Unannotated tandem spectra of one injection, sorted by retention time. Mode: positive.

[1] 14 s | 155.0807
95.0609 100
60.0579 18
112.0866 13
96.0631 5

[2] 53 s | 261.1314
261.1313 100
151.0711 17
152.0559 5

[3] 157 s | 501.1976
501.1996 100
393.2075 36
307.0806 14
394.2141 10
349.1877 8
325.0968 7
413.1447 7
395.1354 6
305.1564 5
351.1142 5

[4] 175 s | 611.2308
611.2311 100
591.2472 2
129.1040 1

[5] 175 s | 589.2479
589.2506 100
481.2622 18
307.0796 13
129.1035 12
413.1430 10
351.1049 6
369.1195 6
393.2179 5
395.1314 5

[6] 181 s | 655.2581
655.2578 100
635.2803 3
622.0278 1
86.0946 1
228.1324 1

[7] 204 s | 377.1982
120.0813 100
377.1980 71
72.0810 69
84.0825 53
86.0970 53
181.0942 36
233.0668 34

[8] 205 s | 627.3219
627.3206 100
624.0333 21
169.1330 18
217.1377 13
129.1031 8
84.0795 6
358.2144 5
86.0987 5
129.0633 5
625.0417 4

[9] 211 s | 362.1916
362.1911 100
133.0867 17
89.0601 14
359.6813 9
177.1136 7
233.0720 7
337.6692 6
189.0431 4
360.1820 4
278.1035 3

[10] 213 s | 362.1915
362.1906 100
89.0594 17
359.6784 16
177.1138 9
337.6741 8
144.0757 7
233.0677 6
145.0199 5
315.1594 5
322.1335 5

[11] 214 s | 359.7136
89.0622 100
233.0677 87
102.0649 77

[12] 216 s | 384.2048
384.2038 100
89.0601 14
133.0853 10
177.1124 6
381.6937 3
382.1981 2
251.0788 2
144.0741 2
381.1926 2
321.1232 2

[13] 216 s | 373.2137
89.0599 100
133.0853 78
177.1122 37
331.1688 9
90.0619 7

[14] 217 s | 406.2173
406.2170 100
133.0858 3
177.1136 3
403.2060 3
403.7108 3
89.0606 2
404.2101 2
144.0784 2
221.1396 1
134.0895 1

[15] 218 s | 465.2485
465.2487 100
462.7393 9
462.2409 6
393.2123 5
349.1770 4
120.0798 3
463.2516 3
449.2394 3
437.2378 3
136.0749 3

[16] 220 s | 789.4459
789.4459 100

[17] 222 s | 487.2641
487.2616 100
484.2526 10
484.7473 10
173.1301 7
428.2300 5
349.1924 4
86.0974 4
437.2326 4
449.2334 4
197.0382 3

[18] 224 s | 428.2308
428.2303 100
250.1591 11
89.0600 8
133.0866 7
425.2219 5
177.1134 5
425.7210 3
268.1714 3
144.0753 2
189.0405 2

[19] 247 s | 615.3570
365.1480 100
492.2450 96
202.0839 61
490.2332 56
366.1552 49
133.0857 48
491.2387 44
367.1630 40
89.0591 34
177.1123 33

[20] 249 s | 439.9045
133.0859 100
439.9039 78
177.1136 52
438.2338 45
89.0591 38
437.8989 35
437.2377 32
233.0667 19
144.0775 16
124.0767 14

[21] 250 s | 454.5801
452.9070 100
177.1115 75
133.0857 59
233.0698 43
166.0896 29
144.0781 28
89.0588 26
221.1370 18
189.0477 18
331.1704 15

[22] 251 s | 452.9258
89.0604 100
133.0867 77
177.1122 31
221.1380 23
233.0739 22
144.0769 19
438.2296 19
174.0701 19
435.1441 16
86.0957 15

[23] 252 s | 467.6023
345.1449 100
133.0857 20
144.0761 16
89.0589 15
299.1376 9
189.0437 8
346.1505 7
80.0548 6
166.0925 6
233.0678 6

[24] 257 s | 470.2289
345.1431 100
346.1488 25
238.0871 5
180.1021 4

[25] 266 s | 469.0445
369.1100 100
370.1143 27
449.0354 18
451.0344 17
352.1061 7

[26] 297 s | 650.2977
527.2309 100
197.0922 38
402.1487 35
528.2350 31
401.1406 18
526.2178 15
525.2163 14
400.1328 14
250.0982 12
529.2285 11

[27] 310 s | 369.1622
156.0478 100
98.0060 64
213.0699 33
187.0905 23
157.0509 19
250.1588 19
355.2661 17
284.1449 11
268.1689 9
145.1012 9

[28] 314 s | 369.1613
98.0058 100
155.0277 60
250.1592 34
156.0473 25
138.0376 21
213.0694 20
187.0893 19
284.1419 15
268.1694 14
117.0689 8

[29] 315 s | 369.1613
98.0058 100
155.0276 55
250.1588 31
138.0369 21
156.0474 18
187.0903 14
213.0699 13
284.1428 11
169.0794 9
117.0704 7

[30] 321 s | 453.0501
353.1149 100
354.1189 32
433.0407 15
435.0392 12
355.1243 5
210.0672 5
339.1009 4

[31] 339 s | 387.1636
136.9213 100
154.9323 30
305.1093 25
323.1182 15
145.1019 11
325.2543 10
341.1321 10
147.1164 10
309.2568 8
272.8367 8

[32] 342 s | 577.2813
311.1268 100
142.9390 19
312.1299 13
313.1273 5

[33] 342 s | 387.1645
136.9219 100
154.9326 37
305.1101 27
323.1204 15
341.1317 12
172.9430 10
325.2528 6
147.1157 6
243.1637 5
272.8365 5

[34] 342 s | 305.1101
136.9221 100
154.9317 29
172.9440 10
225.1514 6
138.9250 4

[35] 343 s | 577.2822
311.1268 100
142.9388 26
312.1310 16
313.1230 5

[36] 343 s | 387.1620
136.9217 100
154.9320 38
305.1088 25
323.1199 17
172.9428 13
341.1308 13
192.8777 7
272.8360 6
210.8908 5
290.8468 4

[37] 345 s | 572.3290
311.1262 100
289.1439 49
120.9569 37
142.9384 17
290.1493 12
522.3042 5

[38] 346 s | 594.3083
311.1269 100
142.9389 14
312.1310 11

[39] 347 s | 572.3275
311.1277 100
289.1446 61
120.9561 46
142.9389 25
290.1505 10
329.1357 6
291.1465 5

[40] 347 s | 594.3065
311.1271 100
142.9392 19
312.1301 11
256.8713 5

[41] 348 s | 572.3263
311.1269 100
289.1447 64
120.9559 39
142.9384 28
522.3135 15
290.1482 9
136.9215 4
522.8082 4

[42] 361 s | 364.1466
140.0530 100
98.0059 49
197.0741 32
141.0550 22
250.1590 19
171.0949 10
198.0772 9
142.0488 8
251.1630 8
268.1475 5

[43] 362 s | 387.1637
136.9219 100
154.9316 46
305.1094 28
323.1182 15
172.9428 13
341.1312 13
225.1529 6
272.8372 5

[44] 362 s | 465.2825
465.2812 100
463.2702 19
419.2116 16
299.2556 9
420.2240 7
305.1107 6
323.1192 5
402.2052 5

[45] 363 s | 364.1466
140.0527 100
98.0058 46
197.0751 28
141.0560 19
250.1588 13
171.0952 11
142.0488 9
198.0770 7
117.0702 7
100.0014 7

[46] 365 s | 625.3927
625.3923 100
622.0284 34
623.0309 9
540.0052 4
477.9900 2

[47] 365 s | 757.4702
757.4703 100

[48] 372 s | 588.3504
316.1864 100
588.3494 23
317.1905 16

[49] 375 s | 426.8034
310.1697 100
266.1797 85
328.1808 72
284.1893 66
90.0556 47
302.2012 31
241.1485 17
311.1725 14
267.1838 14
285.1939 13

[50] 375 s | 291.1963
266.1789 100
284.1900 66
223.1363 40
241.1471 23
285.1917 14
217.0521 13
267.1855 12
142.9888 12
90.0569 10
259.1612 9

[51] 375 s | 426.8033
310.1686 100
266.1795 94
284.1899 65
328.1807 55
90.0547 48
302.1999 33
311.1731 22
223.1385 19
267.1835 14
241.1467 14

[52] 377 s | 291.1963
266.1790 100
284.1912 65
223.1353 34
241.1478 25
267.1817 14
225.1515 12
128.0025 12
285.1898 11
264.1645 11
282.1712 9

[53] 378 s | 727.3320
727.3323 100
313.2743 20
314.2772 6
454.2924 3
457.0357 3
459.0345 3
627.3961 2
626.4047 2
294.2054 2
607.3804 2

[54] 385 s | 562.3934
133.0848 100
219.1727 85
263.2009 78
177.1135 76
121.0643 70
165.0932 49
545.3666 33
262.9214 33
89.0589 31
321.1859 29

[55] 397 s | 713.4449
713.4450 100

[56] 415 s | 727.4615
727.4608 100

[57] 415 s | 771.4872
771.4872 100
133.0868 1

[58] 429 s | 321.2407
321.2399 100

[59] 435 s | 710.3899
710.3903 100
708.4961 6
277.2183 5
133.0865 5
233.1891 3
707.4344 3
121.0672 2
89.0594 2
165.0906 2

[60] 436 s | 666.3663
666.3652 100
277.2162 3
607.3781 2
664.4556 2
128.9527 2
233.1902 2
133.0863 2
89.0610 1
663.4274 1

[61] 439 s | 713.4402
713.4449 100
710.3919 5
711.4078 4

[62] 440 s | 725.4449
725.4467 100
725.3344 3
724.4570 2

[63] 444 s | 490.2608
490.2595 100
487.3587 18
488.3668 11
132.9880 6
121.0631 5
80.9481 4
431.2902 4
277.2200 4

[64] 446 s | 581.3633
581.3685 100
579.3863 29
579.3119 3

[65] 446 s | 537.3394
537.3392 100
535.3605 42

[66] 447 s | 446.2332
446.2307 100
443.3354 31
444.3639 25
80.9484 13

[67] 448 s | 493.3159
493.3123 100
491.3322 21
490.2644 3
491.2643 3
80.9473 3

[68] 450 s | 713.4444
713.4437 100
711.4703 8

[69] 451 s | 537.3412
537.3392 100
535.3616 20
128.9563 4
199.0956 2
134.0898 2

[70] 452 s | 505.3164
505.3145 100
227.1250 4

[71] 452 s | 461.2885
461.2899 100
223.0648 19
281.0528 16
207.0316 15
299.0614 13
225.0424 10
282.0537 8
283.0361 6
224.0645 5
300.0598 4

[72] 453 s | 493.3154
493.3152 100
491.3344 18
290.9767 2

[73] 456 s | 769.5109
769.5098 100

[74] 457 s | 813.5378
813.5370 100
810.5768 1
809.5689 1
372.2526 1
811.5618 1
811.4336 1

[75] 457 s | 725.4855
725.4855 100
372.2527 1
722.5264 1
133.0881 1

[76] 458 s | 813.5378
813.5381 100
810.5580 1
133.0880 1
811.5750 1
809.5663 1

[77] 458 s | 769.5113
769.5118 100
766.5663 1

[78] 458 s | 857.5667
857.5643 100
854.5982 3
133.0869 2
854.5516 1

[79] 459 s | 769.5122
769.5113 100
766.5613 1

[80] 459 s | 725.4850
725.4850 100
725.3549 1

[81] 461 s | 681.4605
681.4606 100

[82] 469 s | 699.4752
699.4764 100
699.4001 3

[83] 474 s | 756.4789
756.4777 100
133.0877 5
753.4667 4
419.2503 3
277.2233 3
131.0714 3
754.0002 3

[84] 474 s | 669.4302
669.4304 100
666.4478 6
667.4494 3
554.3462 3

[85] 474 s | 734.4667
734.4637 100
133.0885 7
731.5093 3
166.0918 2
239.1076 2
124.0794 2
337.2206 2
175.1364 2
699.4240 2
177.1145 2

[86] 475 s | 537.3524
537.3513 100
497.2898 10
498.2865 4
120.9673 3

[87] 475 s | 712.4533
712.4519 100
133.0896 6
89.0624 5
519.2759 2
124.0847 2
177.1129 2
463.2646 2
144.0790 2

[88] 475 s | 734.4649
734.4661 100
133.0876 8
308.1016 5
89.0620 4
166.0922 3

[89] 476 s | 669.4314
669.4348 100
133.0891 5
325.2205 4
213.0950 4
177.1143 4

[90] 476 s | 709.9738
133.0886 100
233.1957 64
177.1178 62
89.0640 40
165.0932 36

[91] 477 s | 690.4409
690.4391 100
89.0624 5
133.0895 3
687.4882 2
277.2188 1
519.2755 1
687.9279 1
239.1136 1

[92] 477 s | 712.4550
712.4534 100
668.9264 4
128.9545 3
133.0903 3
102.0689 3
669.9470 3
184.8953 3
710.5071 3

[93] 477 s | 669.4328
669.4316 100
239.1124 3
87.0468 2
177.1147 2
89.0622 2
171.0678 1
133.0907 1

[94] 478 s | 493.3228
493.3254 100
363.1859 6
307.1172 6
381.2000 3

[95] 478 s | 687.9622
133.0888 100
177.1151 47
128.9566 46

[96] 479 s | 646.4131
646.4126 100
643.4557 3
519.2690 2
89.0607 2
133.0865 1
177.1162 1
80.9509 1
257.1281 1
233.1957 1

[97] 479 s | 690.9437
690.9426 100
519.2783 14
128.9568 10
89.0623 6
210.1214 6
520.2816 6

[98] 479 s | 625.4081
622.0436 100
625.4051 26
623.0450 22
540.0186 12
558.0294 5

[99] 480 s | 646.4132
646.4126 100
519.2745 2
89.0616 2
643.4019 2
133.0914 2

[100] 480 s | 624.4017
622.0437 100
624.3994 26
540.0210 13
478.0038 5

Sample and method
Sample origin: Homo sapiens
Acquired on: maXis
Preparation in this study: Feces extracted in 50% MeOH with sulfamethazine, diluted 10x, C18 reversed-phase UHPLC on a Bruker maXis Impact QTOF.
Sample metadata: material: feces; treatment: with buffer; extract: 50% methanol; clinical group: HIV infection with opioid and methamphetamine addiction; method: C18 RP-UHPLC, Bruker maXis Impact
Data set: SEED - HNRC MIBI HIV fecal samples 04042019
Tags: CMI, SEED, HIV, fecal, Human
